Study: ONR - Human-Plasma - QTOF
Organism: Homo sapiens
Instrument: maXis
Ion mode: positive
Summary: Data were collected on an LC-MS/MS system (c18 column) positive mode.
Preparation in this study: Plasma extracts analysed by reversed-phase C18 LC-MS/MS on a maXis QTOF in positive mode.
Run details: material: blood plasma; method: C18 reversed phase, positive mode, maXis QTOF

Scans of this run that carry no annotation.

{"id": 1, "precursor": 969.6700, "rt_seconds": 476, "peak_mz": [343.2208, 969.6708], "ab": [126, 999]}

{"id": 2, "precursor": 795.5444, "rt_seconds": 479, "peak_mz": [343.2202, 795.5475], "ab": [62, 999]}

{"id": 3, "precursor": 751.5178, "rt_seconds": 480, "peak_mz": [343.2240, 751.5184], "ab": [40, 999]}

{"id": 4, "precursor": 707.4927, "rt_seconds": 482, "peak_mz": [707.4920], "ab": [999]}

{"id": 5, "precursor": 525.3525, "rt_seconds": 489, "peak_mz": [133.0839, 164.9187, 343.2204, 389.2531, 449.2890, 522.3432, 522.6010, 523.3003, 523.3318, 523.5972, 525.3503], "ab": [58, 33, 47, 36, 63, 31, 94, 42, 40, 38, 999]}

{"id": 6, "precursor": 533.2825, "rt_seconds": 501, "peak_mz": [81.0699, 357.2792, 361.2312, 405.2983, 434.1591, 530.3726, 531.2596, 531.3634, 533.2806], "ab": [49, 41, 42, 58, 48, 42, 334, 209, 999]}

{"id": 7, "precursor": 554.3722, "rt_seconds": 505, "peak_mz": [107.9662, 197.0774, 299.1924, 311.2891, 329.1623, 331.1999, 550.6289, 551.6334, 552.6377, 554.3706], "ab": [14, 13, 14, 19, 16, 13, 23, 133, 45, 999]}

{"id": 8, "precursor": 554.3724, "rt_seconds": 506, "peak_mz": [123.0412, 201.1104, 311.2921, 312.2964, 361.2341, 550.6328, 551.3468, 551.6332, 552.6346, 554.3724], "ab": [17, 28, 31, 14, 19, 15, 18, 193, 58, 999]}

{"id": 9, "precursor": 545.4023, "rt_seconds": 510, "peak_mz": [181.0907, 283.2594, 389.2467, 485.2542, 505.3281, 511.3409, 543.2994, 543.3998, 545.4028], "ab": [31, 38, 38, 45, 42, 40, 30, 35, 999]}

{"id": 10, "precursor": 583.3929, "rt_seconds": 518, "peak_mz": [371.1647, 565.3892, 581.3674, 583.3927], "ab": [15, 18, 34, 999]}

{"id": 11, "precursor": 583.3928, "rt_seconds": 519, "peak_mz": [82.9456, 135.0817, 361.2368, 580.3846, 581.3581, 583.3922], "ab": [13, 12, 16, 19, 12, 999]}

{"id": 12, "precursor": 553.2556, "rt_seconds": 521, "peak_mz": [550.6289, 551.6340, 553.2571], "ab": [999, 489, 879]}

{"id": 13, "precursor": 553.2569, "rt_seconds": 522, "peak_mz": [298.3466, 361.2291, 550.6302, 551.6308, 553.2557], "ab": [65, 70, 999, 482, 447]}

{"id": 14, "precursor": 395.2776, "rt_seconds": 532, "peak_mz": [116.9725, 118.9790, 121.0610, 123.0413, 132.9922, 153.0221, 155.1410, 156.9795, 157.0202, 158.9945, 167.0379, 170.9942, 172.9913, 173.0127, 174.9914, 176.9851, 181.0503, 184.9876, 185.0123, 189.0042, 191.0051, 193.0017, 195.0642, 199.0020, 199.0251, 201.0227, 201.1499, 203.0195, 209.0826, 229.1807, 237.1069, 309.1344, 313.1694, 315.1683, 367.1964, 395.2767], "ab": [65, 34, 34, 28, 28, 23, 29, 31, 28, 91, 34, 71, 39, 83, 156, 51, 52, 68, 80, 79, 39, 26, 24, 41, 82, 23, 81, 25, 71, 75, 32, 23, 43, 28, 24, 999]}

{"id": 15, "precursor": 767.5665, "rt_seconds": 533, "peak_mz": [395.2776, 396.2804, 397.2828, 513.2959, 513.3549, 514.3546], "ab": [999, 242, 41, 45, 238, 78]}

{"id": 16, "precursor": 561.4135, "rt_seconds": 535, "peak_mz": [123.0420, 181.0839, 197.0770, 281.1712, 282.2768, 301.2114, 302.2153, 303.2210, 337.2364, 338.2395, 339.2502, 341.2063, 543.4008, 544.4082, 558.3872, 559.2882, 559.3403, 559.4124, 559.5198, 561.4136], "ab": [8, 7, 6, 23, 6, 108, 109, 17, 53, 11, 18, 5, 11, 9, 15, 6, 8, 69, 6, 999]}

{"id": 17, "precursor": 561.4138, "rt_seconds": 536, "peak_mz": [123.0433, 137.0579, 181.0841, 193.0814, 197.0779, 209.0812, 223.0901, 247.1629, 251.1261, 269.1337, 281.1723, 282.1786, 282.2815, 283.1870, 301.2110, 302.2147, 310.3113, 337.2355, 338.2386, 339.1423, 339.2519, 340.2549, 501.2873, 501.3842, 503.3987, 543.4094, 544.4016, 545.3764, 545.4160, 558.3903, 559.1367, 559.2797, 559.3270, 559.4134, 559.5175, 561.4127], "ab": [10, 10, 17, 9, 12, 7, 10, 9, 7, 10, 39, 16, 7, 29, 51, 62, 6, 63, 11, 6, 48, 15, 7, 8, 8, 30, 12, 8, 6, 9, 12, 7, 10, 119, 21, 999]}

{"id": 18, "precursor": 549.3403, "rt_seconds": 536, "peak_mz": [137.0570, 161.0584, 179.0707, 189.0533, 197.0813, 207.0643, 211.0923, 225.0757, 226.0779, 265.0669, 266.0741, 322.1245, 325.0887, 331.2165, 377.1949, 378.1978, 379.2039, 434.2516, 435.2590, 437.2158, 438.2188, 439.2250, 489.3210, 490.3227, 491.3242, 513.2943, 513.3517, 514.2913, 514.3553, 546.3778, 547.3280, 547.3841, 549.3401], "ab": [13, 15, 21, 20, 20, 27, 14, 109, 16, 33, 11, 15, 18, 12, 224, 42, 13, 31, 11, 168, 42, 16, 265, 72, 13, 20, 76, 12, 15, 83, 13, 49, 999]}

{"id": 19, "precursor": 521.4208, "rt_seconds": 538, "peak_mz": [95.0847, 101.0598, 105.0682, 109.0987, 111.1151, 133.0998, 135.0807, 147.0646, 147.1151, 149.0461, 149.0970, 161.1314, 163.1489, 165.0570, 169.1004, 175.1475, 177.1267, 189.1640, 223.1731, 235.1761, 245.1633, 249.2188, 281.0520, 293.1357, 298.3468, 299.0595, 326.9641, 357.2779, 391.3532, 485.2803, 501.3983, 518.3409, 518.3981, 519.2703, 519.4074], "ab": [329, 572, 717, 580, 380, 875, 367, 397, 546, 653, 363, 384, 393, 452, 384, 649, 512, 452, 418, 440, 324, 324, 418, 474, 546, 999, 371, 371, 414, 602, 465, 397, 329, 500, 542]}

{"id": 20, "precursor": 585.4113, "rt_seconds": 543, "peak_mz": [123.0440, 361.2330, 362.2379, 363.2412, 585.4075], "ab": [55, 999, 263, 45, 141]}

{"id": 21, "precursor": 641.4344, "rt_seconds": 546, "peak_mz": [193.0847, 198.8612, 244.8500, 283.1154, 283.2636, 284.2697, 311.2946, 312.2884, 584.3909, 607.4055, 608.4116, 638.6055, 641.4346], "ab": [12, 12, 10, 11, 68, 19, 25, 13, 18, 22, 11, 19, 999]}

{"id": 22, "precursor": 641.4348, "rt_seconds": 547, "peak_mz": [80.9466, 181.0837, 197.0797, 209.0768, 244.8423, 283.2635, 284.2670, 311.2982, 312.3047, 472.2773, 505.3378, 563.3781, 584.3908, 607.3910, 608.4028, 638.6094, 639.6088, 641.4348], "ab": [13, 8, 10, 14, 17, 38, 22, 30, 15, 12, 14, 13, 11, 26, 22, 20, 12, 999]}

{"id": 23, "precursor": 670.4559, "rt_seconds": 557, "peak_mz": [171.1010, 277.1435, 283.2620, 311.2962, 312.2987, 323.1468, 493.3203, 668.6308, 670.4557], "ab": [27, 24, 58, 48, 72, 26, 41, 28, 999]}

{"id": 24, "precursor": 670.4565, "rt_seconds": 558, "peak_mz": [117.0893, 157.1031, 283.2657, 311.2935, 312.2943, 313.2968, 667.6523, 670.4570], "ab": [13, 16, 25, 49, 41, 15, 22, 999]}

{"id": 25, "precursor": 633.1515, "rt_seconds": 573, "peak_mz": [73.0474, 149.0466, 181.0845, 207.0294, 223.0661, 224.0650, 225.0619, 226.0441, 227.0452, 266.9948, 268.0069, 268.9951, 281.0544, 282.0579, 283.0501, 285.0085, 286.0142, 287.0063, 299.0646, 300.0640, 301.0599, 302.0591, 355.0691, 356.0717, 357.0692, 358.0681, 359.0270, 360.0250, 361.0273, 371.1024, 373.0993, 374.1024, 431.0825, 629.5267, 631.4689, 633.1506], "ab": [27, 24, 25, 13, 37, 18, 39, 23, 18, 14, 13, 14, 28, 22, 35, 37, 26, 39, 41, 19, 58, 18, 56, 50, 150, 39, 17, 15, 29, 29, 20, 15, 14, 14, 26, 999]}

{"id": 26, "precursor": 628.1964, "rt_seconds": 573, "peak_mz": [73.0473, 91.0591, 149.0443, 207.0341, 223.0630, 224.0631, 225.0434, 226.0427, 266.9997, 268.0016, 281.0519, 282.0516, 285.0107, 286.0110, 287.0072, 297.0843, 299.0634, 300.0613, 301.0610, 341.0163, 355.0708, 356.0722, 357.0693, 359.0310, 360.0342, 361.0254, 371.0998, 372.1056, 429.0904, 430.0881, 625.0361], "ab": [95, 43, 90, 53, 534, 84, 138, 55, 164, 44, 193, 66, 343, 68, 70, 63, 336, 94, 43, 78, 999, 351, 166, 176, 52, 55, 170, 55, 76, 49, 57]}

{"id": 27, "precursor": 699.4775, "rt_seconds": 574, "peak_mz": [80.9458, 123.0415, 131.0854, 138.0685, 223.0957, 302.8079, 311.2936, 355.2990, 384.3290, 385.1880, 385.3315, 389.2531, 401.3548, 402.3574, 661.4426, 662.4457, 665.6019, 666.6027, 667.6086, 699.4753], "ab": [22, 23, 24, 19, 21, 25, 42, 37, 219, 18, 38, 21, 139, 38, 44, 22, 134, 38, 18, 999]}

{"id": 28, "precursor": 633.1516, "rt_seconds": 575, "peak_mz": [73.0473, 209.0758, 223.0624, 225.0499, 237.1099, 242.8430, 268.0007, 268.9954, 282.0487, 283.0527, 283.2651, 285.0080, 286.0123, 287.0055, 299.0631, 300.0594, 301.0600, 311.2917, 343.0181, 355.0720, 356.0674, 357.0682, 358.0715, 361.0275, 373.1000, 631.4570, 631.5175, 633.1499], "ab": [29, 19, 128, 28, 25, 21, 34, 24, 22, 65, 26, 32, 39, 58, 50, 20, 67, 21, 23, 63, 57, 152, 65, 27, 30, 32, 26, 999]}

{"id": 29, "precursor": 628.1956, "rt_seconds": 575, "peak_mz": [73.0457, 91.0559, 149.0462, 164.0828, 167.0556, 207.0293, 209.0790, 223.0641, 224.0658, 225.0491, 255.1203, 266.9969, 281.0529, 282.0538, 285.0110, 286.0106, 287.0030, 297.0811, 299.0609, 300.0607, 341.0193, 343.0164, 355.0697, 356.0713, 357.0671, 359.0249, 360.0307, 371.1055, 372.1049, 373.0982, 429.0880, 542.9885, 624.0474, 625.0349, 625.3289, 626.0405], "ab": [65, 63, 89, 56, 70, 93, 55, 500, 153, 184, 56, 139, 162, 99, 468, 73, 58, 61, 438, 78, 138, 81, 999, 395, 220, 173, 130, 264, 77, 113, 77, 57, 82, 192, 79, 67]}

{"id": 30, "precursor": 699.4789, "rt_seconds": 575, "peak_mz": [123.0415, 193.0827, 197.0788, 223.0925, 237.1076, 300.8062, 311.2950, 325.1602, 384.3268, 385.3235, 401.3507, 402.3568, 617.4026, 661.4393, 663.4579, 665.5978, 699.4759], "ab": [57, 37, 53, 49, 47, 36, 47, 49, 327, 36, 111, 41, 54, 49, 51, 132, 999]}

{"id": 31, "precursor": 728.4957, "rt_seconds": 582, "peak_mz": [99.0801, 254.8247, 258.8178, 441.2090, 686.4348, 726.3741, 728.4976], "ab": [24, 24, 27, 25, 26, 24, 999]}

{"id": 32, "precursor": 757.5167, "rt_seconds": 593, "peak_mz": [137.0563, 302.8163, 757.5212], "ab": [45, 32, 999]}

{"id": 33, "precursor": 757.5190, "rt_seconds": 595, "peak_mz": [80.9475, 209.0762, 271.1129, 284.8174, 287.1089, 757.5196], "ab": [35, 59, 40, 56, 35, 999]}

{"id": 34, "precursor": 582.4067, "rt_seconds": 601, "peak_mz": [80.9467, 123.0806, 207.1006, 209.0809, 239.0939, 280.2723, 284.8090, 558.0168, 579.6680, 582.4023], "ab": [80, 98, 55, 65, 78, 59, 57, 60, 71, 999]}

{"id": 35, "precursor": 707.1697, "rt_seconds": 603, "peak_mz": [73.0479, 149.0454, 209.0282, 223.0640, 224.0627, 225.0620, 266.9968, 281.0549, 285.0106, 286.0166, 287.0097, 299.0632, 300.0673, 301.0604, 302.0567, 341.0220, 342.0173, 343.0119, 355.0703, 356.0718, 357.0675, 358.0664, 359.0291, 360.0261, 361.0251, 371.0953, 372.1035, 373.0970, 374.1052, 429.0866, 430.0986, 431.0854, 432.0961, 445.1200, 447.1160, 707.1699], "ab": [23, 14, 10, 75, 31, 27, 10, 18, 33, 13, 25, 47, 22, 32, 14, 16, 9, 25, 107, 39, 84, 31, 39, 11, 40, 22, 10, 33, 11, 9, 18, 32, 16, 9, 11, 999]}

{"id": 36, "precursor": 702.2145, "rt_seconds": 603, "peak_mz": [73.0472, 91.0571, 147.0646, 149.0440, 167.0566, 207.0333, 223.0644, 224.0636, 225.0439, 266.9993, 281.0508, 282.0509, 285.0104, 286.0095, 287.0084, 297.0847, 299.0630, 300.0630, 301.0606, 341.0170, 342.0166, 355.0700, 356.0695, 357.0695, 358.0711, 359.0290, 360.0301, 361.0266, 371.1018, 372.1028, 373.0911, 429.0875, 430.0938, 431.0856, 445.1246], "ab": [52, 45, 40, 68, 43, 70, 470, 69, 159, 125, 172, 55, 248, 72, 56, 81, 377, 119, 80, 246, 46, 999, 278, 232, 56, 406, 137, 72, 208, 84, 75, 237, 126, 63, 74]}

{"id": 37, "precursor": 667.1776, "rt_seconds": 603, "peak_mz": [73.0474, 123.0421, 147.0632, 149.0443, 150.0455, 167.0547, 184.8871, 207.0328, 221.0849, 225.0427, 227.0408, 239.0951, 240.1004, 242.8487, 267.0009, 281.0511, 285.0117, 286.0174, 287.0147, 299.0663, 311.2946, 324.9942, 341.0177, 342.0174, 343.0160, 355.0699, 356.0704, 357.0751, 359.0299, 360.0306, 361.0282, 400.9820, 429.0895, 430.0887, 431.0798, 665.4451], "ab": [201, 67, 238, 464, 64, 247, 62, 92, 241, 402, 64, 401, 80, 57, 100, 157, 222, 81, 55, 150, 354, 55, 624, 276, 175, 518, 61, 78, 999, 237, 267, 68, 463, 115, 69, 69]}

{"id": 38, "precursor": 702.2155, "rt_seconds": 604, "peak_mz": [73.0469, 147.0635, 149.0451, 167.0537, 207.0341, 223.0645, 224.0667, 225.0453, 239.0934, 267.0003, 281.0492, 282.0510, 285.0074, 286.0070, 297.0799, 299.0602, 300.0621, 301.0621, 341.0191, 342.0179, 355.0699, 356.0716, 357.0673, 358.0663, 359.0260, 360.0308, 361.0256, 371.1016, 372.1018, 373.1040, 415.0418, 429.0916, 430.0903, 431.0885, 445.1255], "ab": [51, 49, 90, 56, 123, 461, 53, 173, 46, 109, 222, 75, 232, 48, 117, 373, 113, 57, 154, 74, 999, 394, 260, 51, 356, 103, 70, 235, 64, 57, 46, 175, 90, 51, 48]}

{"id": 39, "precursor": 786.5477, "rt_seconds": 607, "peak_mz": [181.0832, 184.8876, 233.1124, 249.1102, 284.8120, 285.8114, 786.5406], "ab": [52, 50, 51, 60, 58, 71, 999]}

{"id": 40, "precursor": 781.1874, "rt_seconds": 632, "peak_mz": [151.0444, 221.0803, 223.0660, 224.0600, 225.0454, 225.0579, 266.9963, 281.0518, 282.0538, 283.0486, 284.8148, 285.0117, 288.0087, 297.0843, 299.0629, 300.0602, 301.0600, 341.0139, 342.0161, 343.0130, 355.0706, 356.0711, 357.0686, 358.0692, 359.0231, 360.0323, 361.0261, 362.0276, 371.0985, 372.0998, 373.0998, 415.0460, 429.0900, 430.0900, 431.0876, 781.1893], "ab": [12, 15, 41, 15, 27, 34, 12, 22, 26, 28, 14, 22, 12, 14, 52, 24, 25, 14, 15, 14, 87, 100, 108, 37, 45, 38, 32, 16, 20, 34, 26, 13, 14, 21, 32, 999]}
